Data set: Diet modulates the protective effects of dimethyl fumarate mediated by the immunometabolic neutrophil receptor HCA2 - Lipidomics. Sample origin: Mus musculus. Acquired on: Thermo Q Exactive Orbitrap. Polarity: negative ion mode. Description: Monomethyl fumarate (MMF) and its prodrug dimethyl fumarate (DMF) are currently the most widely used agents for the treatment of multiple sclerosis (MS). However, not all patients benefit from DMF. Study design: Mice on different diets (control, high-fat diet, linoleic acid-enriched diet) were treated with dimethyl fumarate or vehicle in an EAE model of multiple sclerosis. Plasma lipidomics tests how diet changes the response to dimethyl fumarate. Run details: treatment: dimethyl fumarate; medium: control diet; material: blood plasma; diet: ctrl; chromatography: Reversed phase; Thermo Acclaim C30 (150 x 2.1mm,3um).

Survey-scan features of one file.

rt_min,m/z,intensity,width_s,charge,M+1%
2.29,379.1558,6.4e4,9,-,-
2.29,614.3735,5.7e4,9,-,-
2.32,687.2765,2.7e5,11,1,28
2.32,295.2274,1.3e5,7,-,-
2.32,986.2729,9.9e4,7,-,-
2.32,698.2905,6.0e4,9,-,-
2.41,455.3160,6.7e5,15,1,34
2.41,397.2258,6.0e5,10,-,-
2.41,429.3000,2.9e5,9,-,-
2.46,1105.6473,7.9e5,10,-,-
2.46,656.3564,6.1e5,12,-,-
2.46,626.3456,5.0e5,7,-,-
2.46,441.2517,4.7e5,10,-,-
2.55,293.1771,5.8e5,24,-,-
2.71,466.2925,6.6e5,9,-,-
2.76,863.3247,3.3e5,7,-,-
2.79,405.1881,1.4e5,15,-,-
2.79,300.0042,1.4e5,15,-,-
2.83,552.3296,6.8e5,13,-,-
2.87,329.0460,1.6e5,11,-,-
2.87,457.3318,1.4e5,11,-,-
2.92,305.2477,7.1e5,13,-,-
2.92,1666.9687,6.5e5,11,-,-
2.92,609.3204,6.1e5,30,-,-
2.92,1153.6629,6.1e5,8,-,-
2.92,401.0855,4.7e5,11,-,-
2.92,615.3481,3.6e5,18,-,-
2.92,337.2049,2.3e5,11,-,-
2.96,676.3042,5.7e5,14,-,-
2.96,361.1627,1.8e5,15,-,-
3.11,516.3315,7.7e5,19,-,-
3.29,610.3710,7.5e5,9,-,-
3.29,512.3616,6.4e5,13,-,-
3.29,556.3173,3.9e5,9,-,-
3.29,1197.6528,3.8e5,13,-,-
3.33,1223.6668,6.3e5,8,-,-
3.38,702.3205,5.9e5,11,-,-
3.38,999.6409,5.5e5,11,-,-
3.38,484.3309,4.8e5,11,-,-
3.38,1291.6539,3.0e5,13,-,-
3.38,2014.2233,2.1e5,14,1,105
3.42,1971.1996,2.2e5,14,1,71
3.42,2058.2502,1.8e5,14,-,-
3.47,524.3350,5.4e5,14,1,25
3.47,464.3138,4.6e5,11,1,26
3.47,1882.1443,3.0e5,14,1,95
3.47,1926.1698,2.8e5,17,1,108
3.47,745.4539,1.4e5,11,-,-
3.47,307.2635,1.3e5,11,-,-
3.47,496.3034,8.5e4,16,-,-
3.51,653.4055,6.8e5,11,1,39
3.51,1794.0942,3.0e5,19,1,96
3.51,1838.1211,2.9e5,14,1,100
3.51,691.3979,2.5e5,8,-,-
3.51,701.4267,2.4e5,11,1,55
3.51,627.4830,1.1e5,14,-,-
3.56,1750.0686,2.9e5,16,-,-
3.56,377.2457,7.8e4,11,-,-
3.56,410.2697,7.3e4,11,-,-
3.56,505.3127,5.9e4,13,-,-
3.61,1706.0442,2.4e5,16,1,94
3.61,1662.0166,2.3e5,19,1,95
3.61,690.3215,2.2e5,14,1,32
3.61,594.3387,1.3e5,14,-,-
3.61,504.2711,9.2e4,19,-,-
3.61,662.3259,9.2e4,11,-,-
3.61,1753.0797,5.2e4,11,-,-
3.61,547.9568,3.9e4,19,-,-
3.65,602.1619,4.8e5,23,1,40
3.65,622.3335,4.3e5,14,1,24
3.65,413.3057,2.4e5,11,-,-
3.65,1617.9893,1.5e5,19,1,96
3.65,463.2905,1.3e5,17,-,-
3.65,758.3088,1.2e5,14,-,-
3.65,1573.9664,1.2e5,14,1,130
3.65,674.2193,1.1e5,18,1,38
3.65,1529.9386,1.0e5,17,1,89
3.65,826.2965,6.6e4,11,-,-
3.65,676.1626,5.9e4,26,-,-
3.65,490.3300,4.2e4,11,-,-
3.69,438.2991,2.7e5,11,-,-
3.69,1229.3300,2.6e5,16,1,72
3.69,269.2483,2.3e5,16,-,-
3.69,750.1374,1.5e5,16,1,44
3.69,674.1845,1.2e5,21,1,47
3.69,658.1728,9.0e4,22,1,44
3.69,1485.9134,7.2e4,14,1,80
3.69,699.0785,6.7e4,11,-,-
3.69,300.0045,6.5e4,30,-,-
3.69,568.1766,5.8e4,14,-,-
3.74,462.2988,6.3e5,12,1,18
3.74,667.3079,4.6e5,11,-,-
3.74,580.3615,4.3e5,12,1,23
3.74,520.3405,2.3e5,12,1,29
3.74,466.2941,1.8e5,12,-,-
3.74,682.1495,1.6e5,21,1,58
3.74,507.3157,1.5e5,12,-,-
3.74,871.2706,1.3e5,16,-,-
3.74,271.2276,1.2e5,15,-,-
3.74,453.2622,9.4e4,11,-,-
3.74,684.2986,6.5e4,8,-,-
3.74,818.1249,4.6e4,14,-,-
3.79,557.1078,4.1e5,10,1,35
3.79,485.0685,3.8e5,10,-,-
3.79,524.2990,2.6e5,10,1,30
3.79,509.3835,6.1e4,15,-,-
3.79,540.1614,4.3e4,20,-,-
3.79,618.3778,4.0e4,11,-,-
3.83,535.3996,7.0e5,11,1,36
3.83,1137.5242,2.2e5,19,1,71
3.83,489.2777,1.6e5,10,-,-
3.83,464.3147,1.4e5,10,-,-
3.83,557.3813,1.2e5,10,-,-
3.83,295.2635,1.2e5,11,-,-
3.83,1123.6880,1.1e5,8,-,-
3.83,439.2849,1.0e5,7,-,-
3.83,889.3411,9.0e4,8,1,52
3.86,1363.6737,5.4e5,25,1,62
3.86,705.3400,4.1e5,27,1,27
3.86,1888.0380,2.8e5,22,-,-
3.86,773.3282,2.4e5,28,-,-
3.86,424.2850,2.1e5,8,-,-
3.86,694.4292,1.5e5,14,-,-
3.86,626.3210,1.5e5,27,-,-
3.86,489.3063,1.4e5,14,-,-
3.86,1458.7071,1.4e5,22,-,-
3.86,1339.7100,1.4e5,22,-,-
3.86,405.1889,1.3e5,11,-,-
3.86,1357.6523,1.1e5,20,-,-
3.86,1957.0214,1.0e5,20,-,-
3.86,533.3326,1.0e5,11,-,-
3.86,1205.5105,9.7e4,8,-,-
3.86,1245.6878,9.4e4,22,-,-
3.86,816.3500,8.3e4,8,-,-
3.86,634.4085,7.5e4,11,-,-
3.86,1089.7090,5.9e4,14,-,-
3.86,1379.6430,5.1e4,11,-,-
3.90,1296.6886,6.0e5,24,1,44
3.90,1271.7234,2.3e5,20,-,-
3.90,1432.6636,1.6e5,8,-,-
3.90,766.3077,1.0e5,24,-,-
3.90,1044.2731,7.2e4,8,-,-
3.90,830.2831,6.3e4,8,-,-
3.90,561.3328,5.8e4,8,-,-
3.90,607.4573,5.7e4,14,-,-
3.90,1132.6855,4.5e4,17,-,-
3.93,680.3751,1.7e5,24,-,-
3.93,325.1837,1.4e5,52,-,-
3.97,2797.7656,6.6e5,15,1,127
3.97,361.1628,3.0e5,25,-,-
3.97,1108.7157,2.8e5,17,1,54
3.97,1063.6912,2.2e5,22,-,-
3.97,1221.6782,2.2e5,15,-,-
3.97,568.7195,2.0e5,18,-,-
3.97,585.3514,1.8e5,24,-,-
3.97,1745.0408,1.5e5,20,-,-
3.97,1243.6692,1.4e5,22,-,-
3.97,339.1996,1.3e5,57,-,-
4.01,1081.6958,6.6e5,15,1,46
4.01,1105.7399,5.7e5,11,-,-
4.01,1135.7509,5.2e5,12,1,59
4.01,509.2889,4.7e5,11,-,-
4.01,1390.7215,3.1e5,15,1,54
4.01,1727.0985,2.8e5,17,-,-
4.01,1700.0613,2.7e5,11,1,64
4.01,293.1754,2.7e5,25,-,-
4.01,1605.0549,2.5e5,11,1,131
4.01,1175.6849,2.1e5,12,1,99
4.01,568.0016,2.1e5,13,-,-
4.01,2196.4085,1.8e5,9,-,-
4.01,1241.7147,1.6e5,22,1,75
4.01,311.1681,1.2e5,35,-,-
4.08,1819.0458,7.9e5,18,1,57
4.08,1117.7405,7.7e5,13,1,60
4.08,1595.0211,5.9e5,13,1,70
4.08,2342.4030,3.4e5,12,1,130
4.08,1061.6780,3.4e5,13,1,51
4.08,849.5149,3.2e5,15,-,-
4.08,568.4217,3.2e5,16,-,-
4.08,1673.0462,2.3e5,15,1,101
4.08,1185.7282,2.3e5,17,-,-
4.08,1149.6832,2.2e5,22,1,79
4.08,1217.6709,2.0e5,27,1,84
4.08,1173.7299,1.9e5,17,1,84
4.08,1203.7387,1.8e5,22,1,93
4.08,2410.3750,1.8e5,17,1,110
4.08,1741.0315,1.7e5,18,-,-
4.08,1765.0698,1.7e5,13,1,78
4.08,867.3589,1.6e5,24,-,-
4.08,1285.6577,1.4e5,23,-,-
4.08,592.3216,1.3e5,17,-,-
4.08,816.5389,1.3e5,20,-,-
4.08,698.3187,9.2e4,24,-,-
4.11,548.2966,5.5e5,17,1,26
4.11,537.4157,4.6e5,8,-,-
4.11,506.3247,3.7e5,15,-,-
4.11,1139.6484,3.7e5,17,-,-
4.11,1664.0130,3.1e5,16,-,-
4.11,1207.6366,2.7e5,17,1,49
4.11,1887.0343,2.6e5,22,-,-
4.11,309.2792,2.1e5,17,-,-
4.11,1244.6846,1.7e5,22,-,-
4.11,1289.6668,1.7e5,22,1,75
4.11,1253.7157,9.1e4,17,-,-
4.11,457.2952,8.9e4,7,-,-
4.16,772.3242,6.6e5,27,-,-
4.16,279.2327,2.3e5,6,-,-
4.16,616.2844,2.2e5,18,1,30
4.16,563.4320,2.0e5,6,-,-
4.16,347.2202,1.6e5,8,-,-
4.16,748.3635,1.3e5,6,-,-
4.16,1275.6222,1.2e5,6,-,-
4.16,1499.6491,9.9e4,8,1,65
4.16,409.3117,5.0e4,11,-,-
4.19,840.3129,4.4e5,11,-,-
4.19,908.3009,2.7e5,11,-,-
4.19,976.2885,2.2e5,8,1,30
4.19,379.1581,1.9e5,8,-,-
4.19,684.2726,1.3e5,8,-,-
4.19,1044.2769,1.2e5,9,1,37
4.19,620.3942,9.4e4,8,-,-
4.19,560.3730,8.2e4,6,-,-
4.19,1003.3355,8.0e4,5,-,-
4.19,898.2734,6.8e4,8,-,-
4.19,820.2489,6.2e4,5,-,-
4.19,1093.3042,5.9e4,6,1,44
4.19,1020.3160,5.2e4,9,-,-
4.19,364.2109,4.3e4,6,-,-
4.19,507.3132,4.0e4,5,-,-
4.21,825.1093,3.4e5,8,1,62
4.21,966.2608,5.7e4,8,-,-
4.21,815.0798,4.3e4,6,-,-
4.24,441.2038,1.5e5,7,1,29
4.24,1112.2644,6.9e4,11,-,-
4.24,399.2375,5.7e4,12,-,-
4.24,842.1003,4.6e4,7,1,44
4.26,655.1614,1.2e5,7,1,50
4.26,619.4599,1.1e5,7,1,42
4.29,396.2188,3.7e5,9,1,28
4.29,605.2404,2.7e5,9,1,39
4.29,627.2223,1.4e5,9,1,38
4.29,589.4493,1.2e5,9,1,39
4.29,649.2047,1.0e5,9,1,38
4.29,492.3473,9.4e4,11,1,31
4.29,552.3688,7.9e4,11,1,24
4.29,673.2287,6.1e4,9,1,34
4.29,754.0771,4.7e4,9,1,55
4.29,1106.6246,4.1e4,7,1,62
4.29,741.2160,4.0e4,7,1,34
4.31,859.5400,1.1e5,9,1,58
4.31,299.2598,5.0e4,9,-,-
4.38,494.3633,5.9e5,11,1,30
4.38,554.3846,5.3e5,11,1,28
4.38,650.3678,2.8e5,12,1,30
4.38,481.3002,2.7e5,9,1,31
4.38,718.3555,1.9e5,11,1,33
4.38,507.3492,1.3e5,8,-,-
4.38,786.3432,1.3e5,12,1,34
4.38,854.3311,9.8e4,12,1,37
4.38,922.3189,9.7e4,12,1,38
4.38,990.3063,7.1e4,12,1,38
4.38,1058.2938,6.4e4,20,1,35
4.38,535.3502,6.3e4,15,1,29
4.38,1126.2819,3.9e4,12,1,38
4.41,463.2904,2.1e5,9,1,27
4.41,297.2806,1.6e5,13,1,19
4.41,491.3243,1.3e5,17,1,33
4.41,981.1333,1.3e5,8,1,54
4.41,532.3037,8.3e4,9,1,25
4.41,998.1233,6.6e4,8,1,51
4.41,622.3727,5.5e4,11,1,33
4.41,690.3606,4.3e4,11,1,34
4.41,485.0704,4.3e4,9,-,-
4.41,600.2916,4.3e4,9,-,-
4.41,971.1046,4.1e4,9,1,71
4.41,668.2800,3.8e4,9,-,-
4.45,754.1556,1.1e5,8,1,61
4.45,727.1367,8.1e4,8,1,59
4.45,313.0794,7.9e4,9,-,-
4.45,737.1655,6.5e4,8,1,66
4.45,781.1916,5.9e4,8,1,63
4.45,297.0479,5.7e4,10,-,-
4.45,524.3375,5.2e4,8,1,26
4.49,466.3325,4.4e5,11,1,27
4.49,494.3275,7.3e4,9,1,25
4.49,523.3448,6.1e4,11,-,-
4.49,1045.6759,6.0e4,9,1,72
4.49,565.4499,5.0e4,16,1,35
4.52,722.4656,6.1e4,13,1,46
4.52,776.5186,5.4e4,13,1,50
4.54,511.3485,3.9e4,10,1,33
4.57,569.3048,4.5e4,13,1,33
4.59,501.3164,5.9e5,15,1,31
4.59,452.2805,4.1e4,8,-,-
4.62,591.4660,3.9e5,11,1,37
4.62,423.3289,1.5e5,9,1,33
4.62,613.4481,1.1e5,8,1,37
4.65,562.2846,4.8e4,10,1,35
4.68,463.2908,2.5e5,9,1,29
4.68,1165.6895,1.1e5,9,1,82
4.68,545.2942,1.0e5,10,-,-
4.68,724.8762,4.6e4,30,-,-
4.70,655.4246,2.5e5,10,1,39
4.70,323.2214,9.9e4,8,-,-
4.70,340.2119,8.3e4,8,-,-
4.70,255.2339,7.9e4,8,-,-
4.70,665.3588,7.9e4,19,1,34
4.70,967.5758,6.8e4,8,1,51
4.70,533.4571,6.4e4,8,-,-
4.70,994.5963,5.1e4,10,1,63
4.70,737.4211,5.0e4,7,-,-
4.70,669.4333,5.0e4,5,-,-
4.70,459.1972,3.9e4,8,-,-
4.74,355.1594,5.2e5,7,1,22
4.74,520.9121,2.1e5,16,1,11
4.74,588.9001,2.0e5,16,1,10
4.74,1027.6654,1.8e5,11,1,63
4.74,293.1768,1.7e5,13,1,18
4.74,315.0425,1.7e5,16,-,-
4.74,610.3930,1.4e5,7,-,-
4.74,656.8882,1.0e5,25,1,13
4.74,602.9159,9.2e4,16,-,-
4.74,594.3982,8.8e4,7,1,44
4.74,378.1546,8.5e4,13,1,25
4.74,534.9278,8.0e4,13,1,11
4.74,452.9245,7.3e4,14,-,-
4.74,931.5984,6.4e4,10,1,49
4.74,578.8712,6.0e4,16,-,-
4.74,683.9355,5.6e4,16,-,-
4.74,510.8833,4.5e4,22,-,-
4.74,799.1366,4.5e4,8,-,-
4.74,670.9041,4.3e4,22,-,-
4.74,751.9227,4.2e4,14,-,-
4.76,528.3501,2.5e5,7,1,38
4.76,515.3312,6.7e4,11,1,28
4.76,615.9474,5.2e4,25,1,19
4.76,564.9380,4.6e4,28,-,-
4.76,632.9264,4.3e4,30,-,-
4.79,281.2494,8.4e4,7,1,24
4.79,947.5938,5.3e4,14,1,65
4.79,610.3237,4.1e4,7,-,-
4.82,708.4910,3.2e5,7,1,49
4.82,381.1750,8.3e4,7,1,29
4.82,349.2370,7.7e4,9,1,19
4.82,1004.3227,7.5e4,10,1,36
4.82,366.2272,6.0e4,9,1,23
4.84,622.4115,2.6e5,10,1,35
4.84,562.3899,2.1e5,10,1,30
4.84,664.3839,1.8e5,10,1,31
4.84,732.3718,1.3e5,10,1,42
4.84,800.3595,9.2e4,10,1,42
4.84,734.5066,8.7e4,9,1,45
4.84,868.3472,8.4e4,10,1,45
4.84,929.5832,8.0e4,6,1,55
4.84,311.2965,7.3e4,10,1,22
4.84,936.3353,6.9e4,10,1,45
4.84,729.1815,5.5e4,7,1,70
4.84,1072.3099,4.2e4,10,1,52
4.86,701.5295,3.0e5,7,1,52
4.89,880.6198,4.6e4,8,1,70
4.91,958.5714,1.2e5,12,1,62
4.98,760.5198,1.8e5,8,-,-
5.00,987.6211,1.8e5,7,1,61
5.00,900.2769,1.7e5,7,-,-
5.00,761.5232,1.7e5,5,-,-
5.00,591.2509,1.6e5,10,-,-
5.00,1077.1926,1.2e5,13,-,-
5.00,799.2254,1.2e5,9,-,-
5.00,588.4041,1.2e5,10,-,-
5.00,968.2653,1.1e5,12,-,-
5.00,935.2008,7.7e4,10,-,-
5.00,341.9995,7.5e4,13,-,-
5.04,577.3184,6.2e5,12,1,34
5.04,931.6172,6.1e5,7,1,56
5.04,1157.5612,5.8e5,9,1,67
5.04,523.2633,5.7e5,12,1,33
5.04,1225.5470,5.0e5,7,1,46
5.04,805.2422,4.8e5,12,1,57
5.04,873.2300,4.6e5,12,1,44
5.04,491.3200,3.8e5,12,1,40
5.04,832.2893,3.4e5,10,1,27
5.04,941.2177,3.1e5,12,1,32
5.04,1293.5356,2.5e5,9,1,64
5.04,648.4255,1.6e5,13,-,-
5.04,1215.5212,1.6e5,9,-,-
5.04,751.2704,1.5e5,12,-,-
5.04,727.2259,1.4e5,12,1,37
5.04,781.2807,1.4e5,12,-,-
5.04,819.2576,1.3e5,9,-,-
5.04,686.2577,1.3e5,9,-,-
5.04,683.2822,1.2e5,9,-,-
5.04,754.2451,1.1e5,12,-,-
5.04,731.2377,1.1e5,10,-,-
5.04,713.2931,1.1e5,12,-,-
5.04,917.2577,1.1e5,12,-,-
5.04,849.2686,1.0e5,13,-,-
5.04,781.4689,9.2e4,12,1,62
5.04,795.2132,9.1e4,12,-,-
5.04,1080.5497,9.0e4,9,-,-
5.04,645.3064,8.7e4,10,-,-
